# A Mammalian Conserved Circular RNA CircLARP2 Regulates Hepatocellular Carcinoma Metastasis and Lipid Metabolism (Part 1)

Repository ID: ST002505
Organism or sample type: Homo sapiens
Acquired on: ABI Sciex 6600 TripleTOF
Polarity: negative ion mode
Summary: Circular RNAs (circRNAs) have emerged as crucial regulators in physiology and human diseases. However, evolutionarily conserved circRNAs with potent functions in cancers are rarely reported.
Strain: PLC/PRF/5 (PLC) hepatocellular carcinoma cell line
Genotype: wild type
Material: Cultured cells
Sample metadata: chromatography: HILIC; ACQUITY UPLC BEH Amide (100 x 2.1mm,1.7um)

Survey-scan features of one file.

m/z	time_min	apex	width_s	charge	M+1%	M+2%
754.9798	5.45	2.7e3	8	-	-	-
299.0049	5.45	2.5e3	8	-	-	-
212.0938	5.45	2.4e3	4	-	-	-
590.9713	5.45	1.7e3	8	-	-	-
680.9626	5.45	1.6e3	5	-	-	-
1114.9478	5.45	1.4e3	4	-	-	-
943.0013	5.45	1.3e3	12	-	-	-
360.0622	5.45	1.3e3	7	-	-	-
565.0149	5.45	1.2e3	4	-	-	-
1174.9795	5.45	1.1e3	6	-	-	-
672.9735	5.46	2.6e3	5	-	-	-
127.0047	5.46	1.7e3	5	-	-	-
253.0297	5.46	1.1e3	3	-	-	-
320.9993	5.48	2.6e3	4	-	-	-
366.0578	5.48	2.1e3	8	-	-	-
319.0016	5.48	1.9e3	8	-	-	-
732.0251	5.48	1.5e3	3	-	-	-
540.0917	5.48	1.3e3	7	-	-	-
608.0957	5.48	1.2e3	6	-	-	-
190.0143	5.49	5.5e3	4	-	-	-
99.0082	5.49	5.4e3	5	-	-	-
217.0002	5.49	5.2e3	6	-	-	-
154.9969	5.49	2.7e3	5	-	-	-
284.0492	5.49	2.0e3	3	-	-	-
171.0263	5.49	1.9e3	5	-	-	-
262.0669	5.49	1.7e3	8	-	-	-
368.9732	5.49	1.6e3	3	-	-	-
532.9802	5.49	1.5e3	6	-	-	-
280.0791	5.49	1.2e3	5	-	-	-
581.0544	5.49	1.2e3	8	-	-	-
825.4524	5.50	5.2e3	5	1	55	-
263.0970	5.50	3.0e3	6	-	-	-
294.0595	5.50	2.4e3	3	-	-	-
233.0870	5.50	2.1e3	3	-	-	-
130.0842	5.50	1.7e3	7	-	-	-
146.0816	5.50	1.5e3	7	-	-	-
609.0869	5.51	7.4e3	3	-	-	-
638.1138	5.51	5.3e3	4	1	30	-
456.0429	5.51	2.3e3	3	-	-	-
773.0991	5.51	2.0e3	3	-	-	-
116.0716	5.51	1.5e3	7	-	-	-
202.0478	5.51	1.5e3	5	-	-	-
138.0200	5.51	1.3e3	13	-	-	-
406.0905	5.51	1.1e3	4	-	-	-
422.1269	5.52	9.3e3	3	-	-	-
585.1388	5.52	8.2e3	2	-	-	-
375.0072	5.52	5.2e3	4	-	-	-
527.0871	5.52	3.8e3	3	-	-	-
403.0694	5.52	3.7e3	2	-	-	-
257.1128	5.52	3.2e3	4	-	-	-
516.1248	5.52	2.8e3	4	-	-	-
210.0350	5.52	2.5e3	4	-	-	-
259.0757	5.52	2.2e3	4	-	-	-
108.0124	5.52	2.1e3	4	-	-	-
405.0899	5.52	2.0e3	5	-	-	-
225.0853	5.52	1.9e3	5	-	-	-
219.0411	5.53	8.4e3	4	-	-	-
433.0607	5.53	5.2e3	3	-	-	-
404.0356	5.53	4.9e3	3	-	-	-
243.0959	5.53	3.6e3	7	-	-	-
291.0964	5.53	3.2e3	4	-	-	-
78.9578	5.53	2.9e3	4	-	-	-
350.0897	5.53	2.8e3	2	-	-	-
173.0172	5.53	2.8e3	3	-	-	-
432.0973	5.53	2.7e3	4	-	-	-
217.0044	5.53	2.7e3	13	-	-	-
198.4524	5.53	2.0e3	4	-	-	-
321.0674	5.53	1.7e3	2	-	-	-
168.0776	5.53	1.5e3	5	-	-	-
63.9625	5.53	1.4e3	4	-	-	-
128.0345	5.54	8.1e3	8	-	-	-
181.0715	5.54	6.3e3	10	1	10	-
261.0594	5.54	5.8e3	4	-	-	-
180.0659	5.54	5.2e3	16	-	-	-
420.1182	5.54	5.0e3	3	-	-	-
113.0236	5.54	4.1e3	5	-	-	-
787.3874	5.54	3.7e3	4	1	57	-
651.8121	5.54	3.7e3	4	2	60	-
226.0814	5.54	1.6e3	4	-	-	-
85.0286	5.54	1.6e3	4	-	-	-
361.1718	5.54	1.6e3	4	-	-	-
71.0130	5.54	1.1e3	6	-	-	-
215.0423	5.56	6.3e3	9	1	17	-
333.1160	5.56	4.9e3	6	-	-	-
330.1294	5.56	4.7e3	4	-	-	-
343.1240	5.56	3.7e3	5	-	-	-
154.0622	5.56	2.8e3	14	-	-	-
159.0301	5.56	1.4e3	8	-	-	-
472.2413	5.56	1.3e3	5	-	-	-
394.1457	5.57	8.2e3	4	-	-	-
347.0790	5.57	5.4e3	3	-	-	-
385.0982	5.57	4.1e3	9	-	-	-
517.1041	5.57	3.1e3	3	-	-	-
547.1898	5.57	2.8e3	4	-	-	-
263.0721	5.57	2.6e3	5	-	-	-
136.0328	5.57	2.0e3	10	-	-	-
87.7718	5.57	1.7e3	7	-	-	-
629.1986	5.57	1.7e3	3	-	-	-
223.0800	5.58	7.5e3	6	-	-	-
349.0664	5.58	1.7e3	6	-	-	-
